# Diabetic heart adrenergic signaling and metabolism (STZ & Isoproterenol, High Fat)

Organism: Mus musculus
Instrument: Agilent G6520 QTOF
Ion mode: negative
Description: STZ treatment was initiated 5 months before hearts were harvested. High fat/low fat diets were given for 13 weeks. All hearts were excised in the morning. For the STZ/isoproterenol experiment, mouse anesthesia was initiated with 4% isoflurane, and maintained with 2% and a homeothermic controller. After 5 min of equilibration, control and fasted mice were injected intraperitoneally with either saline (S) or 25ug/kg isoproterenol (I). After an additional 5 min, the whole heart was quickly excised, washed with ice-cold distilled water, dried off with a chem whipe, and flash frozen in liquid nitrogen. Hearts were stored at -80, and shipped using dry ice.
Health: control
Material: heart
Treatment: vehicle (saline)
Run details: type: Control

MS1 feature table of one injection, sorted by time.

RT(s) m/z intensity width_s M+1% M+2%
1310 96.002 1.5e3 7 - -
1310 325.091 1.5e3 6 - -
1310 279.998 1.3e3 7 - -
1311 588.120 4.2e3 6 25 -
1311 202.023 1.8e3 11 - -
1311 700.082 7.9e2 7 - -
1312 684.111 2.4e3 9 29 -
1312 397.979 2.3e3 9 - -
1312 331.557 1.1e3 7 - -
1313 513.968 1.8e3 8 41 -
1313 686.099 9.9e2 9 - -
1313 369.546 8.6e2 10 - -
1313 706.093 7.9e2 7 - -
1314 591.942 8.1e2 6 - -
1315 174.941 1.6e3 16 - -
1316 346.042 8.0e2 20 - -
1318 189.029 1.5e3 8 - -
1319 332.011 1.1e3 10 - -
1320 311.890 1.0e3 21 - -
1321 665.041 3.0e3 9 - -
1321 487.261 9.3e2 29 - -
1323 348.028 9.3e2 8 - -
1324 287.896 1.2e3 20 - -
1324 203.044 1.0e3 17 - -
1325 366.871 9.3e2 14 - -
1326 314.885 9.0e2 25 - -
1327 157.003 1.0e3 6 - -
1327 440.851 8.4e2 30 - -
1329 386.968 2.7e3 7 21 -
1329 308.993 2.0e3 9 - -
1329 579.002 1.7e3 8 - -
1329 461.252 1.1e3 54 - -
1330 125.014 1.5e3 5 - -
1332 449.932 8.1e2 6 - -
1333 129.010 2.2e3 13 - -
1334 377.976 3.4e3 11 - -
1334 293.982 2.8e3 11 - -
1334 172.993 2.5e3 4 - -
1334 456.946 2.3e3 13 29 -
1334 661.047 8.8e2 7 - -
1335 425.073 8.9e2 11 - -
1336 450.927 3.3e3 13 32 15
1336 300.001 2.3e3 10 - -
1336 134.027 1.8e3 10 - -
1336 411.058 1.6e3 10 20 -
1336 196.025 1.3e3 10 - -
1336 179.018 1.0e3 10 - -
1336 301.995 8.5e2 7 - -
1336 528.903 8.1e2 12 - -
1337 619.995 1.9e3 8 - -
1337 147.020 1.1e3 9 - -
1337 152.037 9.4e2 9 - -
1337 85.023 9.3e2 10 - -
1337 87.002 8.9e2 10 - -
1338 742.037 1.9e3 9 29 -
1347 535.063 1.2e3 18 - -
1348 176.034 8.8e2 80 - -
1352 196.964 1.0e3 9 - -
1353 174.943 1.7e3 42 - -
1353 487.260 8.1e2 75 - -
1354 272.869 3.1e3 258 - -
1354 535.060 1.5e3 45 - -
1354 283.249 1.3e3 75 - -
1356 116.948 1.3e3 19 - -
1357 168.980 1.2e3 8 - -
1357 134.885 9.9e2 36 - -
1359 156.938 1.1e3 7 - -
1359 366.871 1.1e3 47 - -
1362 350.843 1.0e3 127 - -
1362 398.844 8.6e2 24 - -
1362 273.869 8.0e2 37 - -
1364 535.064 1.5e3 9 53 -
1366 364.871 2.2e3 126 - -
1367 176.884 1.2e3 23 - -
1367 156.935 1.1e3 62 - -
1367 433.275 1.1e3 67 - -
1367 397.846 9.8e2 13 - -
1367 293.874 9.8e2 18 - -
1367 330.898 9.0e2 16 - -
1370 279.218 2.5e3 136 - -
1370 116.950 1.6e3 24 - -
1370 156.937 9.5e2 10 - -
1371 210.918 2.2e3 126 - -
1371 294.873 8.3e2 47 - -
1372 155.937 1.2e3 94 - -
1372 314.886 9.3e2 27 - -
1375 330.889 8.8e2 9 - -
1377 138.929 1.2e3 9 - -
1377 260.904 9.3e2 65 - -
1377 407.263 8.7e2 8 - -
1378 138.932 1.4e3 24 - -
1378 311.890 1.0e3 63 - -
1380 397.850 9.7e2 5 - -
1381 330.901 8.1e2 13 - -
1382 168.971 3.0e3 8 - -
1382 324.920 2.6e3 9 - -
1382 78.953 1.7e3 9 - -
1382 246.943 1.0e3 8 - -
1383 260.905 1.1e3 56 - -
1383 402.898 1.0e3 11 - -
1383 150.961 9.0e2 8 - -
1384 194.899 3.2e3 29 - -
1384 156.934 1.6e3 15 - -
1384 335.885 1.3e3 54 - -
1384 228.933 8.4e2 9 - -
1389 1112.945 1.1e3 162 - -
1389 713.139 8.9e2 9 - -
1390 314.890 8.5e2 6 - -
1397 194.900 2.8e3 28 - -
1397 273.869 8.3e2 61 - -
1398 397.843 8.8e2 22 - -
1400 214.902 2.4e3 280 - -
1400 418.090 1.6e3 11 - -
1401 294.871 9.7e2 12 - -
1402 330.901 8.7e2 12 - -
1405 268.886 8.2e2 28 - -
1406 314.887 1.1e3 13 - -
1407 983.967 8.6e2 11 - -
1413 366.870 1.0e3 51 - -
1415 330.895 9.7e2 14 - -
1416 293.875 1.1e3 63 - -
1422 116.950 1.5e3 31 - -
1422 283.247 1.2e3 16 - -
1422 230.901 8.1e2 11 - -
1423 310.886 2.3e3 273 - -
1423 195.893 1.1e3 4 - -
1423 352.840 1.0e3 95 - -
1423 380.886 8.3e2 29 - -
1425 335.885 1.5e3 51 - -
1427 176.912 8.5e2 9 - -
1428 194.895 2.8e3 13 - -
1430 503.974 1.4e3 13 - -
1430 474.821 1.3e3 55 41 34
1431 174.944 1.9e3 266 - -
1431 463.956 1.9e3 9 - -
1431 259.907 1.4e3 157 - -
1431 346.040 9.5e2 17 - -
1432 503.979 1.2e3 12 - -
1432 534.785 1.1e3 15 - -
1432 398.843 8.7e2 58 - -
1432 197.945 7.9e2 49 - -
1433 194.899 3.0e3 14 - -
1433 306.061 2.3e3 95 - -
1434 428.006 1.5e3 13 - -
1434 448.984 9.2e2 16 - -
1434 123.998 8.2e2 24 - -
1435 395.850 8.4e2 22 - -
1439 260.907 9.3e2 20 - -
1441 338.972 2.9e3 12 - -
1441 344.992 1.5e3 11 - -
1444 938.961 8.9e2 61 - -
1444 276.915 8.8e2 12 - -
1445 314.890 9.6e2 23 - -
1448 138.930 1.3e3 117 - -
1449 287.897 1.6e3 39 - -
1449 330.892 8.6e2 10 - -
1449 1112.939 8.4e2 12 - -
1454 338.878 1.2e3 36 - -
1455 194.904 2.1e3 11 - -
1456 397.846 1.1e3 69 - -
1458 138.929 8.2e2 8 - -
1459 440.851 1.2e3 122 - -
1459 335.888 1.2e3 12 - -
1459 314.886 9.9e2 12 - -
1460 965.964 1.7e3 516 - -
1462 338.876 1.1e3 10 - -
1463 260.905 1.3e3 43 - -
1464 283.247 1.0e3 12 - -
1467 338.474 2.2e3 15 - -
1467 370.851 1.2e3 69 - -
1468 346.039 2.7e3 12 - -
1468 312.484 1.4e3 8 - -
1468 599.985 1.1e3 11 34 -
1468 230.903 9.4e2 87 - -
1469 208.522 4.1e3 13 - -
1469 134.037 3.9e3 12 - -
1469 522.009 3.0e3 10 28 -
1469 290.482 2.7e3 13 38 -
1469 500.001 2.1e3 13 - -
1469 299.486 2.0e3 12 15 -
1469 269.504 1.9e3 10 - -
1469 581.973 1.5e3 10 - -
1469 338.971 8.9e2 13 - -
1469 329.467 8.6e2 13 - -
1469 377.462 8.4e2 14 - -
1470 172.514 1.9e3 13 - -
1470 266.076 1.7e3 12 - -
1470 338.877 1.1e3 17 - -
1470 312.979 8.8e2 8 - -
1470 342.467 8.1e2 9 - -
1471 194.899 2.7e3 14 - -
1471 382.082 1.8e3 13 - -
1471 206.055 1.6e3 12 - -
1471 352.841 1.3e3 17 - -
1471 191.008 1.3e3 49 - -
1471 78.953 1.0e3 12 - -
1471 506.009 8.2e2 10 - -
1472 136.927 4.0e3 317 - -
1472 330.897 8.5e2 28 - -
1473 440.855 9.3e2 14 - -
1477 283.250 9.9e2 32 - -
1478 281.234 1.4e3 39 - -
1478 176.034 9.2e2 113 - -
1482 173.946 2.1e3 281 - -
1482 366.871 1.1e3 30 - -
1487 228.999 1.1e3 48 - -
1487 233.031 9.8e2 14 - -
1488 350.843 9.3e2 33 - -
1489 347.024 9.0e2 41 - -
1489 433.277 8.1e2 68 - -
1492 338.877 1.0e3 11 - -
1494 287.897 1.3e3 37 - -
1496 318.870 9.1e2 140 - -
1497 259.907 1.5e3 58 - -
1497 330.894 1.0e3 19 - -
1498 314.889 1.2e3 61 - -
1500 191.006 9.1e2 13 - -
1502 233.030 8.2e2 24 - -
1507 441.997 8.0e2 8 - -
1508 194.911 1.9e3 9 - -
1508 398.847 9.8e2 18 - -
1509 116.951 1.7e3 78 - -
1509 350.842 8.5e2 36 - -
1509 938.964 8.0e2 45 - -
1514 194.908 1.7e3 7 - -
1516 294.874 9.4e2 48 - -
1519 260.906 1.1e3 21 - -
1520 337.881 1.9e3 242 - -
1521 311.891 1.2e3 58 - -
1521 293.875 1.1e3 44 - -
1521 433.278 8.0e2 24 - -
1523 259.905 1.5e3 15 - -
1524 198.942 2.3e3 384 - -
1524 397.846 1.2e3 112 - -
1524 330.900 1.0e3 22 - -
1525 352.842 1.1e3 17 - -
1525 134.884 8.2e2 32 - -
1526 116.951 1.6e3 81 - -
1526 366.870 1.1e3 57 - -
1527 194.911 1.8e3 7 - -
1527 260.903 1.3e3 31 - -
1527 233.033 8.0e2 9 - -
1528 338.879 1.3e3 39 - -
1531 312.891 2.4e3 286 - -
1531 274.866 1.4e3 54 - -
1531 228.998 7.9e2 36 - -
1533 347.023 8.0e2 32 - -
1536 527.940 8.7e2 8 - -
1536 176.905 8.6e2 21 - -
1540 505.966 3.6e3 31 18 -
1541 439.853 8.1e2 88 - -
1542 350.842 1.0e3 56 - -
1542 228.996 7.9e2 8 - -
1544 318.869 1.2e3 53 - -
1544 527.945 1.1e3 17 - -
1545 260.905 1.2e3 84 - -
1547 294.875 1.0e3 32 - -
1549 293.876 9.9e2 28 - -
1550 259.909 1.4e3 27 - -
1550 311.895 9.2e2 11 - -
1550 273.869 8.0e2 70 - -
1551 398.843 8.4e2 43 - -
1554 274.866 1.7e3 68 - -
1554 330.897 9.8e2 13 - -
1554 938.962 7.9e2 57 - -
1555 474.821 1.4e3 38 - -
1555 338.877 1.1e3 22 - -
1555 352.839 8.9e2 60 - -
1556 293.878 8.0e2 7 - -
1557 138.930 1.1e3 98 - -
1558 380.885 8.6e2 63 - -
1560 194.902 2.3e3 12 - -
1561 395.849 1.1e3 95 - -
1561 230.903 8.4e2 31 - -
1562 262.991 3.1e3 68 - -
1563 447.984 2.6e3 11 - -
1563 257.910 2.4e3 253 - -
1564 456.810 8.6e2 79 - -
1566 396.846 3.3e3 231 - -
1567 155.936 1.7e3 128 - -
1567 440.851 1.4e3 117 - -
1568 335.885 1.8e3 134 - -
1568 156.935 1.6e3 42 - -
1568 230.901 9.2e2 31 - -
1571 398.843 8.6e2 20 - -
1572 294.871 9.1e2 9 - -
1573 330.897 1.0e3 7 - -
1574 314.889 1.1e3 23 - -
1576 138.932 8.0e2 12 - -
1577 311.894 1.2e3 11 - -
1578 366.870 1.1e3 33 - -
1581 293.875 1.1e3 32 - -
1582 287.896 1.4e3 77 - -
1586 196.892 2.0e3 35 - -
1586 338.876 9.5e2 17 - -
1586 332.842 8.5e2 25 - -
1587 194.899 2.7e3 10 - -
1587 306.060 1.8e3 36 - -
1588 233.911 4.1e3 283 - -
1589 268.886 9.1e2 49 - -
1589 505.247 8.2e2 18 - -
1591 432.243 1.5e3 27 - -
1591 191.009 1.4e3 16 - -
1592 257.911 1.4e3 9 - -
1593 473.263 1.1e3 32 - -
1594 210.918 2.7e3 148 - -
1594 663.330 1.1e3 14 - -
1594 681.330 8.0e2 21 - -
1595 194.898 2.6e3 21 - -
1595 488.257 1.1e3 11 - -
1595 682.327 1.0e3 16 - -
1596 234.909 3.7e3 289 - -
1596 607.353 1.5e3 24 - -
1596 709.327 8.8e2 31 - -
1597 587.282 2.7e3 8 37 -
1597 673.332 1.4e3 6 67 64
1597 661.343 1.2e3 22 - -
1597 727.330 1.1e3 10 69 -
1597 592.302 1.0e3 20 - -
1597 448.248 8.7e2 30 - -
1597 683.319 8.4e2 19 - -
1597 713.326 8.1e2 16 - -
1598 288.894 4.0e3 147 - -
1598 671.322 1.0e3 11 - -
1598 174.048 9.4e2 62 - -
1598 477.250 8.6e2 15 - -
1598 608.337 8.1e2 8 - -
1599 617.322 1.4e3 25 - -
1599 591.303 1.2e3 7 - -
1599 314.889 8.8e2 22 - -
1599 689.334 8.4e2 19 - -
1599 423.257 8.1e2 20 - -
1599 729.339 8.1e2 23 60 -
1600 447.255 1.6e3 52 - -
1600 503.258 1.1e3 20 - -
1600 309.088 1.0e3 13 - -
1600 501.247 9.8e2 26 - -
1600 665.311 8.3e2 33 - -
1600 290.891 8.0e2 6 - -
1601 699.352 1.8e3 21 - -
1601 287.896 1.4e3 36 - -
1601 727.338 1.0e3 17 - -
1601 697.322 9.9e2 22 - -
1601 619.319 9.2e2 23 - -
1601 755.371 9.2e2 15 57 74
1602 601.297 4.4e3 8 37 21
1602 416.249 1.6e3 30 - -
1602 489.263 1.5e3 15 48 -
1602 581.341 1.3e3 40 - -
1602 701.346 1.0e3 24 57 -
1602 793.360 8.4e2 16 - -
1603 487.261 2.2e3 43 - -
1603 461.258 1.8e3 57 - -
1603 196.892 1.6e3 26 - -
1603 753.344 1.2e3 17 - -
1603 268.883 1.1e3 10 - -
1603 275.203 8.2e2 20 - -
1603 513.268 8.1e2 44 - -
1604 407.260 2.2e3 50 29 -
1604 434.275 1.3e3 35 - -
1604 591.310 1.3e3 7 - -
1604 735.338 8.6e2 27 - -
1604 338.879 8.3e2 18 - -
1604 247.032 7.9e2 42 - -
1605 242.160 1.3e3 11 - -
1605 609.313 9.3e2 5 - -
1605 663.320 8.9e2 4 - -
1605 176.033 8.9e2 29 - -
1605 475.279 8.9e2 17 - -
1606 673.332 1.7e3 15 - -
1606 309.083 1.1e3 9 - -
1606 330.900 9.6e2 35 - -
1606 488.261 8.6e2 28 - -
1607 433.274 3.5e3 46 - -
1608 314.891 1.0e3 50 - -
1608 515.260 9.8e2 37 - -
1608 645.327 8.4e2 21 - -
1609 157.112 2.5e3 10 - -
1609 503.261 9.3e2 10 - -
1609 938.960 8.3e2 23 - -
1610 402.993 1.2e3 13 - -
1610 428.988 1.1e3 10 - -
1610 446.996 8.6e2 11 - -
1611 635.296 2.8e3 11 44 -
1611 449.269 1.5e3 41 - -
1611 452.977 9.7e2 9 - -
1611 209.921 8.6e2 13 - -
1612 679.189 1.7e3 7 54 -
1612 257.910 1.6e3 77 - -
1612 563.091 1.4e3 7 53 52
1612 393.013 1.0e3 11 - -
1612 274.869 1.0e3 9 - -
1612 230.973 9.4e2 17 - -
1612 404.211 8.1e2 33 - -
1612 328.015 8.0e2 5 - -
1613 565.250 2.4e3 10 - -
1613 459.284 1.2e3 41 - -
1613 435.259 1.0e3 42 - -
1613 629.324 9.5e2 14 59 -
1613 156.935 8.8e2 23 - -
